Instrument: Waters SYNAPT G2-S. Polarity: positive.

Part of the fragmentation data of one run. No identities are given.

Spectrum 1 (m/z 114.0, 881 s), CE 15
55.0 (71); 72.9 (100); 102.1 (69)

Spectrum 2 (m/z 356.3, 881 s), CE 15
63.0 (46); 96.9 (29); 96.9 (63); 98.0 (20); 101.0 (100); 115.1 (26)
115.1 (35); 122.9 (30); 138.1 (24); 142.1 (83); 164.9 (20); 176.5 (31)
178.0 (17); 179.0 (22); 189.8 (19); 191.9 (20); 195.1 (28); 215.0 (33)
218.9 (30); 228.0 (33); 240.8 (24); 240.9 (18); 242.1 (32); 253.0 (17)
255.9 (21); 256.9 (18); 270.1 (33); 271.8 (22); 277.0 (41); 283.4 (27)
295.1 (18); 300.8 (29); 316.2 (17); 325.2 (59); 341.0 (27); 348.2 (18)

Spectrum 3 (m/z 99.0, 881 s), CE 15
93.6 (100)

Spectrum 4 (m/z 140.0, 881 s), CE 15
98.0 (40); 99.0 (100); 101.8 (10); 103.0 (7)

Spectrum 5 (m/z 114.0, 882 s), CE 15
81.5 (64); 114.1 (100)

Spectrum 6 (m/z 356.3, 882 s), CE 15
58.1 (24); 61.0 (22); 83.1 (18); 83.1 (23); 93.0 (18); 98.0 (31)
99.1 (49); 99.1 (20); 101.0 (18); 106.2 (49); 106.2 (26); 108.0 (18)
113.1 (52); 125.1 (26); 138.1 (31); 142.1 (45); 155.9 (16); 160.9 (24)
164.9 (38); 165.9 (64); 183.9 (28); 184.9 (34); 187.0 (19); 194.1 (38)
216.9 (43); 218.9 (22); 230.9 (17); 240.0 (26); 240.8 (28); 242.2 (45)
244.2 (27); 254.2 (100); 269.4 (55); 279.8 (21); 297.3 (22); 304.6 (65)

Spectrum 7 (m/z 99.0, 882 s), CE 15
50.1 (13); 54.2 (14); 55.6 (60); 56.3 (13); 56.9 (21); 57.0 (11)
62.7 (24); 63.2 (16); 63.3 (17); 64.9 (14); 65.2 (37); 69.2 (20)
69.9 (8); 71.1 (18); 73.3 (27); 74.3 (45); 75.4 (49); 78.1 (15)
82.0 (34); 82.0 (100); 82.7 (19); 91.0 (6); 91.2 (19); 92.8 (29)
96.8 (22)

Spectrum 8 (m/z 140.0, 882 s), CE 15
99.0 (75); 99.0 (63); 103.4 (30); 131.5 (100)

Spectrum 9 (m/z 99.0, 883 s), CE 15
59.7 (26); 67.1 (73); 71.2 (25); 71.8 (73); 73.3 (100); 85.5 (19)
86.4 (35)

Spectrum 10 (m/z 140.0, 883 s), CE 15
97.0 (15); 99.0 (100); 101.0 (68); 108.1 (35)

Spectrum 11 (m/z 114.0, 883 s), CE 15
65.6 (100)

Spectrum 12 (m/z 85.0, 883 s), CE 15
78.2 (100)

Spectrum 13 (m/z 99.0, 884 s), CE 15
54.3 (34); 54.7 (18); 55.3 (20); 55.8 (30); 56.9 (45); 60.1 (79)
60.4 (28); 63.6 (100); 68.4 (18); 69.0 (47); 72.7 (20); 73.0 (11)
73.3 (19); 74.2 (17); 74.5 (29); 75.9 (25); 77.4 (38); 77.8 (29)
79.0 (29); 79.9 (11); 80.1 (24); 85.0 (20); 85.1 (24); 89.1 (35)
90.5 (44); 93.4 (36); 94.9 (64); 96.0 (41); 96.4 (82)

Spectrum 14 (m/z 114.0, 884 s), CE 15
62.7 (23); 67.2 (41); 74.8 (76); 77.2 (18); 80.9 (27); 89.1 (19)
98.9 (76); 105.4 (100); 110.9 (20); 111.3 (53); 111.3 (74)

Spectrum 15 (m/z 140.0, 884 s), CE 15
68.7 (34); 95.6 (10); 99.0 (100); 100.1 (10); 117.0 (16); 132.6 (31)

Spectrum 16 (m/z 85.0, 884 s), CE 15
50.8 (100); 51.0 (40); 59.0 (83)

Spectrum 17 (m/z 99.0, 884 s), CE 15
59.4 (34); 79.0 (100)

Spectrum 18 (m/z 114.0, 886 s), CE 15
66.7 (100)

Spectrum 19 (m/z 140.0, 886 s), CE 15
98.1 (19); 99.0 (66); 103.0 (24); 115.1 (42); 119.0 (38); 122.1 (100)

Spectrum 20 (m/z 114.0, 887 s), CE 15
51.8 (42); 52.6 (63); 53.4 (17); 54.1 (22); 54.3 (21); 57.0 (15)
57.7 (17); 58.1 (25); 61.8 (70); 62.1 (8); 66.7 (18); 71.1 (23)
74.9 (10); 75.0 (42); 76.0 (9); 76.9 (17); 79.9 (6); 80.4 (100)
82.0 (8); 82.1 (6); 83.9 (13); 86.1 (9); 89.0 (10); 89.4 (23)
89.7 (42); 90.1 (21); 90.1 (8); 91.0 (7); 91.9 (12); 92.7 (19)
96.6 (36); 98.0 (5); 102.0 (24); 102.1 (5); 104.9 (6); 110.4 (18)

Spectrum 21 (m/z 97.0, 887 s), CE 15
51.7 (40); 85.3 (45); 88.8 (100); 92.9 (36)

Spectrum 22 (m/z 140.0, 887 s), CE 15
99.0 (100); 101.0 (31)

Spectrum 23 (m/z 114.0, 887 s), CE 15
62.7 (100)

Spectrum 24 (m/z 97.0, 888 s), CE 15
67.6 (100); 75.6 (42); 97.0 (38)

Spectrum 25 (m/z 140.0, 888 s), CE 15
53.7 (33); 76.8 (59); 98.0 (100); 99.0 (57)

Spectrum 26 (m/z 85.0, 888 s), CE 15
68.1 (100); 81.0 (54)

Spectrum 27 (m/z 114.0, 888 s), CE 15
57.2 (17); 59.7 (43); 61.0 (32); 65.0 (6); 66.1 (11); 66.9 (13)
70.7 (15); 72.5 (44); 73.2 (20); 74.9 (22); 77.4 (17); 77.6 (74)
77.9 (7); 79.6 (38); 81.5 (20); 82.1 (4); 84.0 (4); 88.7 (13)
89.7 (41); 91.2 (100); 92.2 (16); 94.1 (7); 94.9 (6); 96.9 (11)
99.7 (19); 102.0 (9); 103.4 (49); 105.9 (15); 107.0 (5); 107.8 (25)

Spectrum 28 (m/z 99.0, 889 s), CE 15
53.6 (32); 71.9 (96); 85.1 (64); 88.0 (100)

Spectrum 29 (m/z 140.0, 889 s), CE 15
68.7 (77); 87.8 (70); 99.0 (100); 100.0 (55); 128.1 (48)

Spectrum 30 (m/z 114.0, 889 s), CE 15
55.4 (100); 72.0 (67); 80.7 (44)

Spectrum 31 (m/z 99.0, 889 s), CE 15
51.5 (100)

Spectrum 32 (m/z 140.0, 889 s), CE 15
57.9 (18); 99.0 (100)

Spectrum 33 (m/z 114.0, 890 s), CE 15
52.4 (21); 54.8 (20); 57.3 (61); 57.7 (22); 60.0 (16); 60.3 (23)
60.9 (4); 61.0 (8); 61.8 (100); 65.9 (7); 67.2 (45); 67.4 (21)
69.0 (53); 69.1 (7); 69.9 (7); 74.9 (6); 76.3 (54); 77.0 (19)
79.1 (13); 79.4 (94); 81.9 (7); 83.4 (31); 83.6 (64); 84.1 (14)
89.0 (4); 89.0 (5); 92.1 (4); 92.9 (13); 92.9 (10); 96.7 (38)
99.0 (32); 101.7 (36); 103.1 (6); 109.3 (19); 109.7 (40)

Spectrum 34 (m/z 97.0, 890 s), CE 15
63.8 (76); 66.7 (100)

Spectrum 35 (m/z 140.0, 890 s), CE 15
79.9 (32); 82.8 (60); 99.0 (100); 101.0 (21); 102.0 (66); 102.0 (18)

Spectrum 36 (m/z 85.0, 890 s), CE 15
67.8 (100); 78.5 (5)

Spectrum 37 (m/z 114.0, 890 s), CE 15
62.3 (37); 62.3 (100); 70.3 (84)

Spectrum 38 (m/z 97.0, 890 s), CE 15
52.4 (100)

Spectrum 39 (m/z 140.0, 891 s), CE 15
99.0 (100); 101.0 (21); 116.0 (31)

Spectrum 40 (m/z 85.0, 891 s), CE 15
76.1 (100)
